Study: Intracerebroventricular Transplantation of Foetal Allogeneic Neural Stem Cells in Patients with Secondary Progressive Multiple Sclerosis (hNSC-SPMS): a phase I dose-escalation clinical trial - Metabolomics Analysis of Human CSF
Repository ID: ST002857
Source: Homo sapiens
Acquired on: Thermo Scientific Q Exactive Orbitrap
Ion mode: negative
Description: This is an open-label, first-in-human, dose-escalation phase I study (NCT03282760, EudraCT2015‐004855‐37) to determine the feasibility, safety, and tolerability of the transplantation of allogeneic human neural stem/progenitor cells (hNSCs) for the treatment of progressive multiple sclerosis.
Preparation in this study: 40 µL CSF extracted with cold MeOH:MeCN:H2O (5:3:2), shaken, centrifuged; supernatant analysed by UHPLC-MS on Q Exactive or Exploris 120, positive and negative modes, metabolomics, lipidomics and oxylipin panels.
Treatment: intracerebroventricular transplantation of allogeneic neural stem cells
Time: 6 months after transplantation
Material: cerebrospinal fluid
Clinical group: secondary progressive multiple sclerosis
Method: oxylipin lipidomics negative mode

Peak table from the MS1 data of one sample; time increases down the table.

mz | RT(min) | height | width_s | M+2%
605.239 | 5.15 | 2.6e4 | 3 | -
524.336 | 5.15 | 2.4e4 | 2 | -
583.029 | 5.15 | 2.4e4 | 3 | -
613.076 | 5.17 | 6.8e4 | 4 | 37
553.037 | 5.17 | 3.0e4 | 5 | -
357.014 | 5.18 | 3.0e5 | 3 | -
359.010 | 5.18 | 4.7e4 | 3 | -
431.123 | 5.19 | 4.3e4 | 6 | -
116.920 | 5.19 | 2.4e4 | 9 | -
597.081 | 5.20 | 2.1e5 | 3 | 36
271.228 | 5.20 | 1.1e5 | 3 | -
643.087 | 5.20 | 8.1e4 | 3 | 29
633.058 | 5.20 | 4.1e4 | 3 | 65
477.370 | 5.20 | 2.7e4 | 3 | -
373.063 | 5.20 | 1.6e5 | 6 | -
559.039 | 5.20 | 7.3e4 | 3 | 73
433.011 | 5.20 | 5.6e4 | 3 | -
569.068 | 5.20 | 5.3e4 | 2 | 30
451.023 | 5.20 | 2.8e4 | 3 | -
321.211 | 5.21 | 2.8e5 | 3 | -
395.247 | 5.21 | 6.0e4 | 3 | -
434.304 | 5.21 | 2.9e4 | 5 | -
531.318 | 5.22 | 6.4e4 | 3 | -
733.137 | 5.22 | 1.4e5 | 3 | 48
723.108 | 5.22 | 4.3e4 | 2 | 76
387.061 | 5.24 | 3.5e5 | 3 | 15
439.273 | 5.24 | 3.2e4 | 3 | -
372.066 | 5.25 | 2.6e5 | 6 | -
302.023 | 5.25 | 2.3e4 | 4 | -
451.059 | 5.27 | 3.1e4 | 2 | -
301.023 | 5.27 | 2.2e5 | 4 | -
223.676 | 5.28 | 1.7e5 | 4 | -
140.071 | 5.28 | 9.2e4 | 28 | -
165.261 | 5.28 | 3.2e5 | 3 | -
627.166 | 5.28 | 2.2e5 | 3 | -
225.378 | 5.28 | 2.0e5 | 1 | -
640.184 | 5.28 | 9.1e4 | 2 | -
100.932 | 5.29 | 3.5e5 | 5 | -
576.107 | 5.29 | 3.0e5 | 4 | -
136.047 | 5.29 | 2.4e5 | 3 | -
242.039 | 5.29 | 1.8e5 | 3 | -
150.988 | 5.29 | 1.7e5 | 3 | -
133.068 | 5.29 | 1.4e5 | 3 | -
126.055 | 5.29 | 7.6e4 | 2 | -
375.042 | 5.29 | 1.9e5 | 3 | -
301.041 | 5.29 | 1.8e5 | 3 | -
265.147 | 5.29 | 1.4e5 | 4 | -
282.994 | 5.29 | 1.4e5 | 4 | -
659.027 | 5.29 | 1.3e5 | 3 | -
130.040 | 5.29 | 1.2e5 | 11 | -
639.182 | 5.30 | 2.0e5 | 3 | -
167.019 | 5.30 | 1.5e5 | 3 | -
243.035 | 5.30 | 1.1e5 | 3 | -
623.151 | 5.30 | 1.1e5 | 3 | -
158.977 | 5.30 | 9.3e4 | 2 | -
221.049 | 5.30 | 1.9e5 | 3 | -
139.006 | 5.30 | 1.8e5 | 3 | -
159.975 | 5.30 | 1.7e5 | 4 | -
106.040 | 5.30 | 1.1e5 | 3 | -
598.130 | 5.30 | 1.0e5 | 4 | -
118.961 | 5.30 | 9.4e4 | 3 | -
387.097 | 5.30 | 9.3e4 | 3 | -
391.019 | 5.31 | 2.1e5 | 3 | -
378.276 | 5.31 | 1.8e5 | 5 | -
599.114 | 5.31 | 1.7e5 | 2 | -
643.141 | 5.31 | 1.5e5 | 1 | -
168.040 | 5.31 | 1.2e5 | 3 | -
577.107 | 5.31 | 1.1e5 | 2 | -
628.166 | 5.31 | 1.0e5 | 2 | -
433.066 | 5.31 | 1.0e5 | 2 | -
553.109 | 5.31 | 1.9e5 | 3 | -
449.312 | 5.31 | 1.6e5 | 2 | -
655.159 | 5.31 | 1.4e5 | 4 | -
467.053 | 5.31 | 1.3e5 | 1 | -
164.818 | 5.32 | 1.3e5 | 1 | -
239.670 | 5.32 | 1.3e5 | 1 | -
531.046 | 5.32 | 1.2e5 | 2 | -
567.089 | 5.32 | 2.5e5 | 4 | 39
575.071 | 5.33 | 1.4e5 | 2 | 61
377.003 | 5.33 | 1.2e5 | 2 | -
109.039 | 5.33 | 9.1e4 | 16 | -
151.050 | 5.33 | 6.2e4 | 17 | -
358.993 | 5.33 | 3.6e4 | 2 | -
595.101 | 5.33 | 1.1e5 | 3 | -
651.087 | 5.33 | 6.3e4 | 1 | -
299.259 | 5.33 | 6.3e4 | 3 | -
657.159 | 5.33 | 4.1e4 | 7 | -
151.012 | 5.33 | 3.7e4 | 2 | -
145.086 | 5.33 | 3.5e4 | 5 | -
495.049 | 5.34 | 1.2e5 | 3 | -
213.149 | 5.34 | 7.0e4 | 14 | -
517.030 | 5.34 | 6.4e4 | 2 | -
649.089 | 5.34 | 6.1e4 | 3 | -
316.948 | 5.34 | 5.2e4 | 3 | -
451.023 | 5.34 | 4.8e4 | 2 | -
222.933 | 5.34 | 4.7e4 | 2 | -
434.012 | 5.34 | 4.5e4 | 1 | -
202.108 | 5.34 | 2.8e4 | 1 | -
567.438 | 5.34 | 2.5e4 | 2 | -
137.071 | 5.34 | 6.4e4 | 16 | -
